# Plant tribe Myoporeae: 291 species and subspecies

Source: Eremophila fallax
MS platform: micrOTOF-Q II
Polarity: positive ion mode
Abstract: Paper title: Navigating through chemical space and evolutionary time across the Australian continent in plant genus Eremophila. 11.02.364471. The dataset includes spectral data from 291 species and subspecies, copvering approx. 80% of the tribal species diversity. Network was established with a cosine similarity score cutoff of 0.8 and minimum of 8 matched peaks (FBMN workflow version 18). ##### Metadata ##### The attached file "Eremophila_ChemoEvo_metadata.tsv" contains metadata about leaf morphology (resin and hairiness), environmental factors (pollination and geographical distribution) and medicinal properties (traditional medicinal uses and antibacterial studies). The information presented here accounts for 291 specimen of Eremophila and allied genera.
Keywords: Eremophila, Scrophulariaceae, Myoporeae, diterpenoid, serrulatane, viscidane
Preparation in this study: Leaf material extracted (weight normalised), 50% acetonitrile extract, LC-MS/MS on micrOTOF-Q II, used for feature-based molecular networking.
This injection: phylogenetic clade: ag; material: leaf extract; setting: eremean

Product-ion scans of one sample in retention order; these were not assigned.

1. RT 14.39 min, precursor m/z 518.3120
strong (>30%): 104.106 184.073
medium (5-30%): 83.048 105.108 500.310
weak (<5%): 86.097 185.081 500.392

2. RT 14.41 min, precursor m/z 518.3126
strong (>30%): 104.107 184.074 518.318
medium (5-30%): 83.050 185.076
weak (<5%): 500.339

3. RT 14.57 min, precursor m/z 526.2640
strong (>30%): 83.049
medium (5-30%): 84.056 109.081 163.075 163.111 164.110 166.091 221.121 245.123 246.157 263.126 264.154 276.084 326.163 328.160 330.132 352.137 410.196 411.201 428.207 508.249 509.248
weak (<5%): 148.075 246.226 354.114 372.137 409.260 426.258

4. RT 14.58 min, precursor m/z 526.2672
strong (>30%): 83.048 330.135
medium (5-30%): 84.054 105.039 124.074 135.127 137.084 162.086 163.071 163.109 164.104 166.080 176.104 181.121 190.089 199.095 221.109 245.117 245.171 246.144 276.087 284.187 300.194 310.147 328.152 329.153 331.135 382.236 390.196 408.227 410.196 426.252 428.205 428.250 508.296 509.269

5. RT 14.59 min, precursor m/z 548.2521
strong (>30%): 548.258
medium (5-30%): 83.048
weak (<5%): 199.080 303.117 405.303

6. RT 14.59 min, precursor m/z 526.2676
strong (>30%): 83.050 330.128
medium (5-30%): 84.051 135.117 163.077 164.109 166.087 181.123 221.119 245.113 246.148 310.147 326.183 328.155 328.203 331.140 410.194 411.199 428.204
weak (<5%): 148.073 162.092 276.080 346.167 409.214 429.208

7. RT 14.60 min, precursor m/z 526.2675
strong (>30%): 83.049
medium (5-30%): 164.107 166.091 181.122 190.081 276.089 310.136 326.176 328.153 330.131 331.164 354.118 390.204 392.187 410.198 411.194 428.212 429.218 508.278 509.273
weak (<5%): 84.051 135.115 163.074 245.108 246.151 248.087 326.238 329.158 331.135 346.170 352.144 355.144 372.153 426.206

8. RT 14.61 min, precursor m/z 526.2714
strong (>30%): 83.048 330.137
medium (5-30%): 81.069 83.022 135.115 163.076 164.107 166.084 190.086 219.219 245.113 246.141 247.143 263.127 276.089 302.173 326.161 328.156 329.162 331.144 352.145 354.152 364.207 382.243 390.207 408.216 410.193 411.190 428.210 429.197 452.207 508.266
weak (<5%): 221.116 310.215 373.172

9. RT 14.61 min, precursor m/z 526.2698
strong (>30%): 83.048 330.136
medium (5-30%): 84.051 135.113 148.079 163.079 164.110 166.085 190.084 201.126 228.129 246.149 276.088 326.161 327.168 328.156 329.153 331.128 346.159 364.203 372.138 408.221 410.191 411.178 411.220 428.199 429.227 489.015 508.295
weak (<5%): 162.085 245.117 302.168 409.215 464.271

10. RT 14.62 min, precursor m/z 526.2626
strong (>30%): 83.049 330.138
medium (5-30%): 84.052 135.109 164.108 166.084 167.095 180.070 181.119 181.181 245.123 246.145 302.237 310.153 326.164 326.270 328.156 329.180 331.137 364.242 382.249 383.191 392.170 399.055 410.195 428.204 490.262 508.267

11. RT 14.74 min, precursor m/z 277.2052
strong (>30%): 79.054 93.071 107.085 121.101
medium (5-30%): 67.055 69.069 77.039 81.069 82.070 94.078 95.085 105.070 106.075 119.083 122.102 132.079 133.100 135.117 147.116 149.141 163.147
weak (<5%): 91.057 107.142 109.103 161.094

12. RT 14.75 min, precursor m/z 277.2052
strong (>30%): 79.054 93.071 121.101
medium (5-30%): 67.056 69.072 77.038 81.070 83.052 83.086 87.042 91.055 94.071 95.088 105.067 107.087 119.085 133.102 135.118 149.138
weak (<5%): 80.054 108.092 109.107 136.172 143.089 150.134

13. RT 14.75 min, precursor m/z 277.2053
strong (>30%): 79.054 93.071 107.085 121.104
medium (5-30%): 67.055 69.071 77.036 80.057 81.070 91.055 94.076 95.086 97.120 105.071 108.092 109.101 119.089 131.083 133.102 135.116 149.133
weak (<5%): 83.087 123.085

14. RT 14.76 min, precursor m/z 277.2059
strong (>30%): 79.055 91.054 93.069 107.086
medium (5-30%): 67.055 69.068 77.038 80.056 81.069 83.085 95.086 105.068 106.073 108.090 109.103 111.083 119.086 121.098 133.101 135.117 147.118 149.135
weak (<5%): 97.102 121.142 123.112 143.091 161.131

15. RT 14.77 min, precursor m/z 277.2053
strong (>30%): 79.053 93.070 107.086
medium (5-30%): 67.055 69.068 77.036 80.054 81.070 91.052 94.074 95.086 96.088 105.070 109.104 119.086 121.100 130.067 133.101 135.119 136.123 161.140
weak (<5%): 97.063 97.106

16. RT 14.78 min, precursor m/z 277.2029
strong (>30%): 79.054 93.070 107.086
medium (5-30%): 67.054 69.070 77.037 81.071 91.056 94.075 95.085 105.073 109.101 119.087 121.101 133.100 135.117 145.106 147.118
weak (<5%): 65.040 71.047 78.045 80.061 83.050 83.086 120.060 123.104 131.087

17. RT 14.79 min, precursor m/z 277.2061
strong (>30%): 79.054 93.070 107.086
medium (5-30%): 67.053 68.056 69.069 77.040 80.060 81.070 85.062 91.059 94.073 95.084 95.108 105.071 109.102 121.101 122.110 133.104 135.121 149.134 157.098 171.114
weak (<5%): 123.082 189.118 195.143

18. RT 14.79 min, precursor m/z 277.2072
strong (>30%): 79.054 81.070 91.054 93.071 107.086 121.101
medium (5-30%): 67.055 69.071 70.075 77.037 80.057 82.071 83.088 94.075 95.084 97.063 105.067 108.090 109.101 119.084 122.106 135.117 143.084 149.131 162.136 175.147 175.178

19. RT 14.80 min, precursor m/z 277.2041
strong (>30%): 79.055 91.055 93.070 121.101
medium (5-30%): 67.059 69.000 69.067 77.037 81.070 83.089 94.073 95.086 107.086 109.101 119.085 120.092 122.100 133.097 135.117 147.117
weak (<5%): 97.101 149.143 153.128

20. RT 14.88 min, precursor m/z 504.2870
strong (>30%): 83.049 271.130 371.184
medium (5-30%): 127.101 135.123 145.114 151.074 181.125 227.141 229.128 243.140 244.143 269.148 272.133 273.126 289.137 291.123 291.268 292.125 293.160 297.114 313.153 325.177 334.807 351.204 353.172 354.185 371.378 372.182 389.189 469.252 487.270

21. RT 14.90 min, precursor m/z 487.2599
strong (>30%): 83.049
medium (5-30%): 84.051 243.134 271.133 273.109 287.164 289.143 291.116 303.697 353.167 371.194
weak (<5%): 163.127 274.123 290.141 292.113 325.177 340.096 353.219 390.182

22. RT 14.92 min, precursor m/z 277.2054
strong (>30%): 79.055 81.069 93.071 107.083 121.101
medium (5-30%): 65.041 67.055 69.070 77.038 83.085 91.055 91.113 92.062 94.076 95.084 105.044 105.072 108.091 119.088 133.100 135.116 147.115 161.140
weak (<5%): 78.045

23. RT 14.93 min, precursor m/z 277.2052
strong (>30%): 79.054 93.071 107.085
medium (5-30%): 67.055 69.070 77.038 80.058 81.068 91.057 94.073 95.087 105.069 106.086 109.096 119.086 121.102 133.103 135.116 147.124 149.131 189.165
weak (<5%): 65.039 85.062 85.086 108.087 115.052 129.069

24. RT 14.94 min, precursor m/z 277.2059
strong (>30%): 79.055 91.054 93.070 107.085 121.100 135.116
medium (5-30%): 67.054 69.070 77.039 81.035 81.069 83.049 83.083 94.077 95.086 105.072 109.100 110.105 119.084 122.106 133.100 149.133
weak (<5%): 92.061 145.099 199.151

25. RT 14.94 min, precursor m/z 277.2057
strong (>30%): 79.055 93.069 107.086 135.116
medium (5-30%): 67.054 69.071 71.052 77.040 80.055 81.070 83.049 91.057 94.074 95.086 105.070 109.102 119.085 121.102 133.103 147.114
weak (<5%): 97.065 105.045 108.087 136.117

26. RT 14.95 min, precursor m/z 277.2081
strong (>30%): 79.055 93.071 107.086
medium (5-30%): 67.054 69.069 77.040 80.056 81.072 83.047 83.085 91.054 92.056 95.085 105.071 109.100 119.088 119.127 121.103 123.132 133.105 135.117 136.124 147.117 149.134 161.124 225.122

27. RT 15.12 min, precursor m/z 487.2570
strong (>30%): 83.048 271.130
medium (5-30%): 84.051 181.120 209.084 227.145 243.148 272.141 273.116 291.124 325.179 371.181 387.200
weak (<5%): 105.068 292.139 313.146

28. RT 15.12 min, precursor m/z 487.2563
strong (>30%): 83.049
medium (5-30%): 135.115 243.137 245.111 257.169 271.135 271.190 272.136 273.117 291.122 371.179
weak (<5%): 189.093 233.091 295.127 353.179 369.217

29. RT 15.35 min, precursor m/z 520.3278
strong (>30%): 104.107 184.073 520.335
medium (5-30%): 83.048 258.160 351.235

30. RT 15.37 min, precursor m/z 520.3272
strong (>30%): 104.108 184.074
medium (5-30%): 86.096 105.113 185.077 502.331
weak (<5%): 72.072

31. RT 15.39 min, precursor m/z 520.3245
strong (>30%): 104.107 184.073
medium (5-30%): 83.047 86.095 185.078 502.316
weak (<5%): 258.101

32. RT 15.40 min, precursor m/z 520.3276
strong (>30%): 104.108 184.073 520.335
medium (5-30%): 86.097 185.072 502.335
weak (<5%): 503.377

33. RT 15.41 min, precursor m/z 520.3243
strong (>30%): 104.107 184.073
medium (5-30%): 185.072 502.324
weak (<5%): 86.094 105.112

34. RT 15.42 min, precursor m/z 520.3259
strong (>30%): 104.107 184.074
medium (5-30%): 86.098 337.278
weak (<5%): 185.074 258.108

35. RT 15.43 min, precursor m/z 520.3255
strong (>30%): 104.107 184.073
medium (5-30%): 86.098 185.076 502.321
weak (<5%): 105.114

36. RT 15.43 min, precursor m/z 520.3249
strong (>30%): 104.107 184.072
medium (5-30%): 86.094 258.106 502.332
weak (<5%): 83.049 185.072 337.266

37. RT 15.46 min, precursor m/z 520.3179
strong (>30%): 104.107 184.073
medium (5-30%): 105.108 185.074
weak (<5%): 83.047 86.100 502.325

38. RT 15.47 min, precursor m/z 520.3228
strong (>30%): 104.108 184.073
medium (5-30%): 86.094 105.109 185.085 258.111 502.316
weak (<5%): 83.048

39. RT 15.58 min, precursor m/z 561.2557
strong (>30%): 83.050
medium (5-30%): 163.077 183.064 195.069 201.073 221.127 263.126 281.137

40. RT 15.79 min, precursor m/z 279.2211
strong (>30%): 67.055 81.070 95.086
medium (5-30%): 65.036 79.055 83.047 91.058 93.070 96.094 107.084 109.100 110.105 121.098 123.117 131.085 135.114 159.127 173.133
